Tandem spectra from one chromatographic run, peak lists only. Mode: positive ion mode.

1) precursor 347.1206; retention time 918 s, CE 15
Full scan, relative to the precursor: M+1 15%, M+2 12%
**HIGH** 136.062
**MID** 137.060; 137.066; 256.263; 287.223; 289.147; 309.156
**LOW** 137.108; 169.068; 228.154; 294.773

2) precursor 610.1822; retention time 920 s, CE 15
**HIGH** 115.874; 147.066; 177.036; 185.036; 200.251; 221.086; 231.041; 231.048; 266.998; 281.050; 355.070; 356.072; 357.066; 411.182

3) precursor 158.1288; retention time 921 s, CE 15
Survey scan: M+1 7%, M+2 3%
**HIGH** 102.094; 103.040; 143.074; 146.068; 155.189; 158.129

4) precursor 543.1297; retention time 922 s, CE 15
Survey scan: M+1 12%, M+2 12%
**HIGH** 543.131
**MID** 204.866; 211.119; 231.178; 283.163; 315.191; 400.247; 422.120; 451.492; 469.931; 477.258; 483.766; 504.610; 516.719

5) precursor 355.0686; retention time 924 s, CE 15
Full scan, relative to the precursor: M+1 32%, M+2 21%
**HIGH** 250.966; 250.972; 266.999; 324.987
**MID** 178.966; 222.938; 252.960; 252.972; 267.997; 268.006; 268.993; 326.967; 341.020; 355.072

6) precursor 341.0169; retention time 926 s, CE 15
**HIGH** 240.230; 324.989; 326.967
**MID** 126.056; 184.072; 241.235; 277.894; 294.942; 296.922; 297.915; 326.982; 327.960; 327.971; 328.967

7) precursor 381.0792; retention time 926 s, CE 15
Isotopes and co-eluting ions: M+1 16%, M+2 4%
**HIGH** 101.045; 117.072; 136.060; 155.084; 191.105; 191.123; 202.910; 203.098; 218.104; 252.833; 324.984; 351.098; 353.071; 375.732

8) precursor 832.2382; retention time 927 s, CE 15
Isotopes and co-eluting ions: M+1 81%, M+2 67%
**HIGH** 147.066; 221.085; 266.998; 281.051; 282.052; 341.018; 355.069; 356.070
**MID** 207.032; 283.049; 326.965; 342.017; 357.067; 832.238

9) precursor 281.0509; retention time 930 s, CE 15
**HIGH** 191.002; 202.048; 205.020; 248.988; 265.021; 281.052
**MID** 192.981; 205.014; 207.034; 249.984; 249.992; 250.967; 266.015; 266.996

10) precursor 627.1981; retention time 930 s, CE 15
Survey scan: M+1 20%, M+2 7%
**HIGH** 110.061; 124.016; 162.077; 220.034; 306.120; 404.097; 447.132; 447.145; 448.141; 627.197
**MID** 126.053; 142.026; 208.036; 286.067

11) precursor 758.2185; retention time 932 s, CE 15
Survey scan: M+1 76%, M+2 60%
**HIGH** 221.084; 281.051; 282.051; 341.017
**MID** 147.066; 207.033; 266.998; 283.049; 326.965; 342.015; 355.070; 415.034; 429.086; 503.107

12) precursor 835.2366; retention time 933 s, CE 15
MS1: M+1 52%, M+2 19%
**HIGH** 147.066; 207.031; 221.088; 267.000; 268.999; 281.050; 282.051; 283.048; 341.017; 355.068; 356.070; 357.059; 357.069; 835.241

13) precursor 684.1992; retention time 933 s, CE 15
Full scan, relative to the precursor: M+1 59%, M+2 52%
**HIGH** 147.066; 207.032; 221.084; 266.999; 281.051; 341.017; 342.018; 355.070; 429.087; 430.087
**MID** 260.121; 343.014; 356.071; 400.988

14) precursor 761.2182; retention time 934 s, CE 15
**HIGH** 147.066; 207.032; 221.085; 281.044; 281.052; 282.051; 283.049; 341.018; 342.017; 343.018; 761.210
**MID** 148.069; 326.971; 417.038

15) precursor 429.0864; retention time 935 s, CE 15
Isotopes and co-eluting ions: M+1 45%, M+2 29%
**HIGH** 101.968; 147.067; 149.046; 155.845; 207.032; 324.988; 325.984; 326.965; 326.983; 327.964; 341.012; 341.021; 342.018; 343.012

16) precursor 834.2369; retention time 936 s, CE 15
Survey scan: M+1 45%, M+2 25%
**HIGH** 147.066; 207.033; 221.084; 222.085; 267.000; 267.996; 281.051; 282.051; 283.049; 341.016; 342.017; 355.068; 356.069; 357.070

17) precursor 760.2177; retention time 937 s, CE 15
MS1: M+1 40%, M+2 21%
**HIGH** 147.066; 207.033; 221.084; 281.051; 282.051; 283.047; 341.016; 342.017
**MID** 283.052; 326.965; 343.013; 355.071; 431.087; 760.223

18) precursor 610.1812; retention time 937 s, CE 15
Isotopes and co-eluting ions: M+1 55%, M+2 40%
**HIGH** 147.065; 221.084; 231.043; 266.998; 281.052; 355.069; 356.069; 400.985
**MID** 210.889; 250.967; 265.020; 267.999; 282.050; 357.064

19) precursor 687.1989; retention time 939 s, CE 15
**HIGH** 147.066; 207.031; 221.084; 222.083; 223.083; 266.997; 341.018; 342.022; 343.010; 343.020; 344.015; 357.066; 431.085; 431.093

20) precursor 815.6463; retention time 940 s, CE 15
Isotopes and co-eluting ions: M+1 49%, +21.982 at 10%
**HIGH** 815.646
**MID** 184.078; 255.232; 267.993; 281.052; 341.017; 546.487; 547.470; 565.187; 610.914; 648.198; 704.695; 710.716; 762.471

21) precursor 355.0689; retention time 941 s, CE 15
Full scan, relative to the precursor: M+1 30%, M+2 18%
**HIGH** 250.967; 266.999; 268.000
**MID** 192.980; 222.937; 251.969; 252.967; 268.977; 268.999; 285.008; 324.980; 326.966; 341.016; 355.069

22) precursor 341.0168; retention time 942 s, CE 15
**HIGH** 240.232; 296.918; 324.985; 326.965
**MID** 109.104; 119.086; 120.045; 123.083; 160.961; 226.213; 241.235; 325.992; 328.961; 341.021

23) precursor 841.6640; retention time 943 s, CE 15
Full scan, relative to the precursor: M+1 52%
**HIGH** 221.934; 841.654; 841.672
**MID** 149.002
**LOW** 135.997; 161.130; 360.065; 383.338; 454.254; 612.498; 746.719; 785.424; 814.669; 816.628

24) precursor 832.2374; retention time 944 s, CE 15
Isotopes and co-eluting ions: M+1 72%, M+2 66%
**HIGH** 147.065; 207.032; 221.084; 266.999; 281.050; 341.016; 355.069; 356.070
**MID** 222.085; 282.051; 326.965; 357.066; 415.034; 429.085

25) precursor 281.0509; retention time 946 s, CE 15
**HIGH** 178.965; 205.016; 248.988; 249.989; 250.966; 250.973; 265.021; 266.997; 281.051
**MID** 191.001; 192.982; 207.033; 250.985; 266.019

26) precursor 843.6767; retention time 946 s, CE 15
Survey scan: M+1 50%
**HIGH** 575.503; 843.664; 843.685
**MID** 109.104; 222.911; 300.947; 547.477; 573.482; 621.557; 841.670
**LOW** 274.219; 549.487; 551.502; 604.198

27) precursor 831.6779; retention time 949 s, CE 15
**HIGH** 207.033; 221.084; 266.998; 281.050; 341.016; 355.068; 356.069
**MID** 147.066; 282.051; 326.964; 357.068; 400.984; 415.035; 831.685

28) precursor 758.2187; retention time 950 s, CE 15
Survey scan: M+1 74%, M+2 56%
**HIGH** 147.066; 207.033; 221.084; 281.050; 282.051; 341.017
**MID** 267.000; 283.049; 326.964; 342.018; 355.069; 415.034; 429.088; 503.103

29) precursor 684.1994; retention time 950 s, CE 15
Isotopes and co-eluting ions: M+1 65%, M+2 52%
**HIGH** 147.066; 207.032; 221.084; 281.051; 341.017; 342.017; 343.014; 355.069; 429.087
**MID** 266.996; 267.001; 356.067; 400.981; 430.087

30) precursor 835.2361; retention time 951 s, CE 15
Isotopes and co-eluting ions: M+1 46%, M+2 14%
**HIGH** 147.065; 221.084; 223.081; 266.998; 281.049; 281.056; 282.053; 283.048; 355.064; 355.072; 356.071; 357.068; 358.066; 563.497

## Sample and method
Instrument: Waters SYNAPT G2-S
